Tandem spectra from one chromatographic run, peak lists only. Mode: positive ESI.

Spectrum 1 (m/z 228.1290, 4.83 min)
<m_z>82.067 83.087 100.078 111.044 114.092 118.065 119.067 119.074 128.071 145.077 146.076 146.085 146.091 182.155</m_z>
<RelativeIntensity>0.08 0.13 1.00 0.35 0.09 0.37 0.19 0.15 0.09 0.31 0.27 0.13 0.07 0.56</RelativeIntensity>

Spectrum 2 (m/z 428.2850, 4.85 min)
<m_z>114.092 166.129 184.135 227.176 228.160 245.186 279.209</m_z>
<RelativeIntensity>1.00 0.05 0.06 0.07 0.47 0.10 0.08</RelativeIntensity>

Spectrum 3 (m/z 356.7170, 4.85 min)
<m_z>96.081 100.114 114.092 148.123 155.129 196.169 210.148 213.192 213.203 227.176 228.157 228.171 275.144 326.275</m_z>
<RelativeIntensity>0.07 0.12 1.00 0.10 0.07 0.07 0.09 0.04 0.05 0.05 0.07 0.05 0.05 0.05</RelativeIntensity>

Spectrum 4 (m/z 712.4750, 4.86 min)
<m_z>228.160 323.233 341.242 355.225 358.271 454.326 468.307 471.361 567.413 581.385 581.411 694.477 695.478 712.485</m_z>
<RelativeIntensity>0.02 0.01 0.03 0.01 0.01 0.03 0.01 0.01 0.02 0.01 0.01 0.11 0.04 1.00</RelativeIntensity>

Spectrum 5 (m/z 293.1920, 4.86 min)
<m_z>114.092 129.066 211.144</m_z>
<RelativeIntensity>0.04 1.00 0.94</RelativeIntensity>

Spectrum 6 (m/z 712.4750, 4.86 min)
<m_z>228.155 228.165 341.240 341.253 355.226 358.272 454.333 468.308 471.353 567.416 581.394 694.477 695.481 712.485</m_z>
<RelativeIntensity>0.01 0.02 0.01 0.02 0.01 0.02 0.02 0.02 0.01 0.01 0.02 0.10 0.04 1.00</RelativeIntensity>

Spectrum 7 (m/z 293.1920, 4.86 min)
<m_z>129.067 211.145 212.147</m_z>
<RelativeIntensity>0.98 1.00 0.05</RelativeIntensity>

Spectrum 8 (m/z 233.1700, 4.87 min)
<m_z>69.045 151.123 152.127</m_z>
<RelativeIntensity>0.72 1.00 0.07</RelativeIntensity>

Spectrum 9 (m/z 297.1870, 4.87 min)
<m_z>83.087 88.039 88.044 98.024 100.113 155.118 170.118 180.101 180.141 184.133 198.149 215.095 215.137 237.199</m_z>
<RelativeIntensity>0.12 0.23 0.13 0.48 0.19 0.23 1.00 0.49 0.39 0.09 0.17 0.15 0.09 0.18</RelativeIntensity>

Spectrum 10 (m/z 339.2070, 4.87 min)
<m_z>59.049 96.081 100.113 112.114 114.093 155.129 196.171 209.165 212.172 213.194 213.202 220.190 257.149 326.281</m_z>
<RelativeIntensity>0.11 0.09 0.26 0.23 1.00 0.09 0.20 0.28 0.09 0.10 0.20 0.13 0.15 0.19</RelativeIntensity>

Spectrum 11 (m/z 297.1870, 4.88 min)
<m_z>83.086 88.040 98.024 100.113 112.112 155.118 170.117 180.103 180.139 184.136 198.151 215.094 215.141 237.198</m_z>
<RelativeIntensity>0.09 0.24 0.44 0.17 0.08 0.18 1.00 0.45 0.37 0.08 0.12 0.11 0.08 0.20</RelativeIntensity>

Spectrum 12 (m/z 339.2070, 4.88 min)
<m_z>96.082 100.113 103.074 114.091 114.099 148.130 155.127 196.170 209.168 213.197 257.144 323.234 326.278 326.296</m_z>
<RelativeIntensity>0.16 0.14 0.12 1.00 0.42 0.12 0.21 0.12 0.13 0.35 0.22 0.11 0.22 0.18</RelativeIntensity>

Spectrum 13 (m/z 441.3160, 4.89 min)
<m_z>114.089 114.096 128.107 196.169 210.148 213.198 228.159 241.193 258.214 266.216 314.279 341.239 381.143 424.319</m_z>
<RelativeIntensity>1.00 0.65 0.45 0.50 0.31 0.63 0.33 0.82 0.40 0.32 0.29 0.29 0.26 0.32</RelativeIntensity>

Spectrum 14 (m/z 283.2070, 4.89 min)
<m_z>83.086 100.112 138.128 166.124 265.227</m_z>
<RelativeIntensity>0.08 1.00 0.19 0.26 0.09</RelativeIntensity>

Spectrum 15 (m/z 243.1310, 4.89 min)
<m_z>81.072 98.097 125.110 161.084 162.093 207.185</m_z>
<RelativeIntensity>0.05 0.05 0.22 1.00 0.05 0.14</RelativeIntensity>

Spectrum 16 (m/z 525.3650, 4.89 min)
<m_z>114.093 209.167 210.151 227.173 228.165 268.213 324.755 340.264 341.248 381.290 381.311 389.809 453.352 516.878</m_z>
<RelativeIntensity>1.00 0.36 0.76 0.51 0.26 0.30 0.39 0.41 0.36 0.35 0.27 0.25 0.34 0.23</RelativeIntensity>

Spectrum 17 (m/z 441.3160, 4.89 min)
<m_z>100.113 114.092 184.171 196.170 210.149 210.158 213.197 227.176 228.159 241.196 297.254 311.230 314.284 341.247</m_z>
<RelativeIntensity>0.27 1.00 0.19 0.28 0.41 0.12 0.27 0.12 0.18 0.17 0.12 0.17 0.16 0.43</RelativeIntensity>

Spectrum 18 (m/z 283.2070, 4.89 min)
<m_z>83.086 93.072 100.112 101.116 138.128 166.123 265.228</m_z>
<RelativeIntensity>0.07 0.05 1.00 0.06 0.24 0.27 0.14</RelativeIntensity>

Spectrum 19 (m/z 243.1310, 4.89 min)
<m_z>81.069 98.098 125.102 125.109 161.083 161.092 162.082 162.090 168.150 207.188 208.187</m_z>
<RelativeIntensity>0.05 0.06 0.07 0.19 1.00 0.35 0.05 0.05 0.05 0.11 0.05</RelativeIntensity>

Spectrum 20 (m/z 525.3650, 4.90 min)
<m_z>114.092 209.168 210.150 227.177 241.158 244.202 275.208 324.752 324.766 325.258 381.296 381.800 453.347 453.845</m_z>
<RelativeIntensity>1.00 0.36 0.66 0.65 0.33 0.43 0.38 0.34 0.48 0.49 0.36 0.37 0.95 0.37</RelativeIntensity>

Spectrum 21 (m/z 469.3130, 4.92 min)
<m_z>114.092 196.169 210.155 227.178 228.159 268.214 268.713 322.252 323.241 324.755 340.262 341.248 436.323 439.367</m_z>
<RelativeIntensity>1.00 0.07 0.21 0.12 0.22 0.33 0.09 0.12 0.11 0.14 0.07 0.14 0.16 0.10</RelativeIntensity>

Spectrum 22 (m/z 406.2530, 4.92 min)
<m_z>100.077 100.115 114.092 148.122 182.155 196.167 199.182 209.178 210.153 213.195 220.198 227.179 323.244 326.289</m_z>
<RelativeIntensity>0.23 0.29 1.00 0.16 0.20 0.18 0.09 0.11 0.62 0.19 0.09 0.14 0.12 0.17</RelativeIntensity>

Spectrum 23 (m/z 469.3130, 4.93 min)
<m_z>114.091 115.096 155.136 210.150 227.174 228.161 268.216 268.720 322.251 323.240 324.758 341.246 435.336 436.322</m_z>
<RelativeIntensity>1.00 0.09 0.08 0.28 0.17 0.27 0.34 0.10 0.11 0.11 0.25 0.16 0.09 0.18</RelativeIntensity>

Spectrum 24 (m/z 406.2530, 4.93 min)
<m_z>100.077 114.092 114.098 148.122 182.156 205.165 209.166 210.146 210.158 213.195 227.177 228.159 268.211 326.284</m_z>
<RelativeIntensity>0.34 1.00 0.37 0.17 0.20 0.16 0.17 0.48 0.30 0.20 0.29 0.15 0.26 0.16</RelativeIntensity>

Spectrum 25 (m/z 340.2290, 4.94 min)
<m_z>100.113 114.089 114.096 148.122 155.131 182.158 196.171 209.162 210.145 210.155 213.197 226.189 230.225 326.279</m_z>
<RelativeIntensity>1.00 0.55 0.39 0.17 0.36 0.23 0.44 0.20 0.14 0.12 0.57 0.18 0.12 0.21</RelativeIntensity>

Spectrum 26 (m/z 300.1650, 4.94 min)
<m_z>118.065 144.079 144.086 218.118 219.122</m_z>
<RelativeIntensity>0.13 0.10 0.08 1.00 0.12</RelativeIntensity>

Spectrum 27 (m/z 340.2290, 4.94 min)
<m_z>100.112 114.087 114.095 148.121 155.131 182.155 196.169 196.178 209.167 210.148 210.157 213.196 214.198 230.228</m_z>
<RelativeIntensity>0.80 0.26 1.00 0.23 0.40 0.49 0.40 0.20 0.17 0.23 0.27 0.61 0.17 0.18</RelativeIntensity>

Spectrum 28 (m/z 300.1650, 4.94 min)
<m_z>118.063 118.070 144.082 218.118 219.124</m_z>
<RelativeIntensity>0.07 0.06 0.23 1.00 0.11</RelativeIntensity>

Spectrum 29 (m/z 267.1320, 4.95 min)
<m_z>69.045 185.084 186.088</m_z>
<RelativeIntensity>0.26 1.00 0.05</RelativeIntensity>

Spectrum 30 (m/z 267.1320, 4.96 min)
<m_z>69.045 185.084 186.090</m_z>
<RelativeIntensity>0.25 1.00 0.06</RelativeIntensity>

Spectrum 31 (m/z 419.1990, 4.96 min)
<m_z>114.093 149.022 196.171 207.064 209.166 215.087 215.099 229.053 259.116 289.163 303.145 303.178 361.185 362.193</m_z>
<RelativeIntensity>0.26 0.05 0.08 0.07 0.06 0.05 0.05 0.07 0.15 0.14 0.23 0.17 1.00 0.09</RelativeIntensity>

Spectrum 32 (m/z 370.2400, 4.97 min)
<m_z>87.044 100.075 100.112 112.112 114.092 138.092 141.120 148.125 159.151 196.167 210.151 213.201 343.307 370.238</m_z>
<RelativeIntensity>0.26 0.12 0.14 0.15 1.00 0.11 0.11 0.16 0.14 0.17 0.29 0.19 0.11 0.12</RelativeIntensity>

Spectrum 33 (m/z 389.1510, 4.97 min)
<m_z>100.110 112.116 114.089 114.097 216.152 231.128 285.251 289.128 303.142 304.150 313.164 317.160 331.178 339.274</m_z>
<RelativeIntensity>0.08 0.12 0.21 0.18 0.08 0.09 0.06 1.00 0.76 0.17 0.09 0.10 0.14 0.06</RelativeIntensity>

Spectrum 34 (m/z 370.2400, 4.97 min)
<m_z>87.045 100.113 112.111 114.091 142.122 159.150 182.150 182.157 196.171 210.146 210.153 213.197 220.190 266.212</m_z>
<RelativeIntensity>0.37 0.29 0.11 1.00 0.26 0.27 0.17 0.32 0.28 0.26 0.11 0.18 0.14 0.12</RelativeIntensity>

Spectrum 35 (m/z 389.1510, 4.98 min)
<m_z>96.083 100.118 114.091 115.095 209.167 210.151 213.196 220.190 289.127 303.141 304.154 313.167 317.156 331.168</m_z>
<RelativeIntensity>0.06 0.09 0.40 0.06 0.06 0.19 0.09 0.06 1.00 0.70 0.06 0.10 0.12 0.13</RelativeIntensity>

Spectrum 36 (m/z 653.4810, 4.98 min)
<m_z>114.093 227.176 410.301 413.347 452.367 453.346 523.383 523.403 524.400 526.430 635.479 635.504 636.474 637.470</m_z>
<RelativeIntensity>0.11 0.16 0.11 0.10 0.07 0.15 0.17 0.08 0.08 0.10 0.17 0.13 1.00 0.19</RelativeIntensity>

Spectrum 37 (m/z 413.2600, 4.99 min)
<m_z>96.081 100.110 112.111 114.092 209.165 213.202 227.176 228.163 268.213 268.713 322.247</m_z>
<RelativeIntensity>0.06 0.05 0.06 1.00 0.07 0.06 0.06 0.23 0.08 0.04 0.07</RelativeIntensity>

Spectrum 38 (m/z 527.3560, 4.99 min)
<m_z>114.091 114.098 210.147 266.209 283.241 284.229 309.219 379.263 383.296 393.271 410.304 411.289 509.374 510.350</m_z>
<RelativeIntensity>0.61 0.25 0.57 0.73 0.50 0.42 0.34 0.30 0.34 0.25 0.47 0.31 1.00 0.36</RelativeIntensity>

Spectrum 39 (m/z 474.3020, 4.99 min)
<m_z>87.049 89.059 103.076 112.118 114.091 133.087 145.100 147.103 177.116 191.131 210.151 227.183 322.252 403.809</m_z>
<RelativeIntensity>0.09 0.50 0.17 0.09 0.30 1.00 0.09 0.39 0.10 0.12 0.17 0.21 0.08 0.15</RelativeIntensity>

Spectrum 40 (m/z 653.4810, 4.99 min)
<m_z>114.092 227.171 227.181 340.260 341.243 354.240 410.299 453.347 454.330 470.379 523.389 635.487 636.473 637.473</m_z>
<RelativeIntensity>0.08 0.09 0.26 0.13 0.17 0.11 0.12 0.16 0.20 0.10 0.24 0.28 1.00 0.40</RelativeIntensity>

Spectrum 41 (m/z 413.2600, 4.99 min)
<m_z>100.110 114.092 148.125 209.165 209.179 210.150 213.196 220.184 227.178 228.159 228.174 268.208 323.237 341.251</m_z>
<RelativeIntensity>0.04 1.00 0.05 0.06 0.05 0.05 0.04 0.09 0.06 0.12 0.06 0.05 0.09 0.10</RelativeIntensity>

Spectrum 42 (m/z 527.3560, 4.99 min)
<m_z>114.089 114.096 196.134 210.151 227.177 266.208 383.295 392.287 393.280 400.318 411.292 509.366 510.356 510.378</m_z>
<RelativeIntensity>0.36 0.38 0.35 1.00 0.39 0.35 0.37 0.31 0.86 0.43 0.53 0.33 0.31 0.38</RelativeIntensity>

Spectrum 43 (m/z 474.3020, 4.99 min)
<m_z>89.060 101.061 103.075 112.110 114.091 133.087 133.096 147.101 177.114 191.129 210.148 210.159 227.177 244.203</m_z>
<RelativeIntensity>0.63 0.13 0.13 0.09 0.34 1.00 0.20 0.19 0.10 0.19 0.18 0.11 0.30 0.09</RelativeIntensity>

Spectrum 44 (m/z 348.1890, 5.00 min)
<m_z>112.115 114.094 138.124 149.036 167.041 167.051 205.130 231.111 249.123 249.161 250.128 250.146 267.173 331.243</m_z>
<RelativeIntensity>0.05 0.22 0.05 0.47 0.10 0.13 0.07 0.12 1.00 0.09 0.17 0.06 0.06 0.05</RelativeIntensity>

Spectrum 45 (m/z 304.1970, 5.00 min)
<m_z>178.125 204.139 205.142 222.150 223.142 223.154</m_z>
<RelativeIntensity>0.04 1.00 0.12 0.88 0.08 0.11</RelativeIntensity>

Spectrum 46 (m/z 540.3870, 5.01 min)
<m_z>114.092 209.167 210.151 227.173 228.161 266.214 283.235 341.246 392.288 396.323 413.353 523.384 523.406 540.395</m_z>
<RelativeIntensity>1.00 0.20 0.49 0.19 0.27 0.21 0.13 0.46 0.16 0.21 0.28 0.59 0.26 0.39</RelativeIntensity>

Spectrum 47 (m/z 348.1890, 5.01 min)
<m_z>112.114 114.092 149.036 167.085 205.144 231.112 237.159 249.125 249.163 266.159 267.137 267.169 301.229 331.205</m_z>
<RelativeIntensity>0.22 0.29 0.31 0.09 0.14 0.09 0.10 1.00 0.10 0.09 0.09 0.10 0.13 0.09</RelativeIntensity>

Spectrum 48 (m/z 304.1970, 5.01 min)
<m_z>141.067 178.124 204.139 205.141 222.151 223.149</m_z>
<RelativeIntensity>0.04 0.08 1.00 0.13 0.88 0.17</RelativeIntensity>

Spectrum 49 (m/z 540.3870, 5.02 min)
<m_z>112.112 114.087 114.094 209.170 210.148 227.175 228.162 279.213 297.222 341.245 411.279 483.831 523.383 523.407</m_z>
<RelativeIntensity>0.12 0.21 0.59 0.09 0.14 0.18 0.73 0.10 0.12 1.00 0.12 0.11 0.27 0.15</RelativeIntensity>

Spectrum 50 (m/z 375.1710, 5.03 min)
<m_z>112.113 114.092 210.148 299.182 303.175 303.189 315.179 317.193 318.198 357.206 358.258</m_z>
<RelativeIntensity>0.24 0.14 0.05 0.09 0.08 0.08 0.22 1.00 0.11 0.07 0.06</RelativeIntensity>

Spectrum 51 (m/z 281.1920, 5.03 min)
<m_z>99.056 117.066 139.125 172.132 199.144 200.149</m_z>
<RelativeIntensity>0.19 0.36 0.07 0.04 1.00 0.07</RelativeIntensity>

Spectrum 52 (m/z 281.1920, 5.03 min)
<m_z>99.056 117.067 139.124 172.135 199.145 200.147</m_z>
<RelativeIntensity>0.15 0.46 0.05 0.10 1.00 0.07</RelativeIntensity>

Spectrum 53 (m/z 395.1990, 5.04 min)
<m_z>58.066 89.063 90.063 96.088 112.114 114.093 133.084 149.028 183.130 213.090 219.147 281.154 297.182 322.237</m_z>
<RelativeIntensity>0.20 0.28 0.19 0.20 0.31 1.00 0.73 0.42 0.22 0.24 0.22 0.19 0.23 0.19</RelativeIntensity>

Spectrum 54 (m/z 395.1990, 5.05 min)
<m_z>100.110 112.113 114.093 114.103 138.103 144.076 173.080 177.109 207.064 209.178 220.186 302.193 313.124 322.253</m_z>
<RelativeIntensity>0.26 1.00 1.00 0.20 0.30 0.22 0.19 0.25 0.26 0.24 0.27 0.24 0.46 0.35</RelativeIntensity>

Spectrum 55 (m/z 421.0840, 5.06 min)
<m_z>149.024 171.006 207.066 208.069 229.047 230.052</m_z>
<RelativeIntensity>0.33 0.14 0.54 0.05 1.00 0.08</RelativeIntensity>

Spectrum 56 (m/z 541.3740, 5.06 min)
<m_z>114.093 184.132 210.151 227.178 228.160 245.190 279.207 340.262 341.245 358.270 411.293 523.391 524.368 524.397</m_z>
<RelativeIntensity>0.45 0.07 0.07 0.11 0.57 0.08 0.06 0.11 1.00 0.09 0.08 0.27 0.08 0.09</RelativeIntensity>

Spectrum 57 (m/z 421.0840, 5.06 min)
<m_z>149.024 171.006 207.066 229.047 230.052</m_z>
<RelativeIntensity>0.34 0.13 0.53 1.00 0.07</RelativeIntensity>

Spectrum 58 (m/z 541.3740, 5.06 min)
<m_z>114.092 184.135 227.177 228.160 245.190 323.234 340.266 341.243 342.245 358.273 410.300 523.385 524.376 524.395</m_z>
<RelativeIntensity>0.47 0.10 0.08 0.65 0.09 0.09 0.09 1.00 0.13 0.11 0.10 0.24 0.20 0.06</RelativeIntensity>

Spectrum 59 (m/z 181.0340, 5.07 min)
<m_z>151.056 152.062 153.069</m_z>
<RelativeIntensity>0.12 1.00 0.34</RelativeIntensity>

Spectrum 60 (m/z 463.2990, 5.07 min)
<m_z>112.115 114.091 210.149 228.161</m_z>
<RelativeIntensity>0.42 1.00 0.96 0.43</RelativeIntensity>

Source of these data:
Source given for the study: cover crops
Preparation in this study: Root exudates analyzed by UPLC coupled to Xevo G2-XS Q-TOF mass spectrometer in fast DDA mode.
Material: root exudate
Title: CoverCrop RootExudates LCMS/MS DDA
Repository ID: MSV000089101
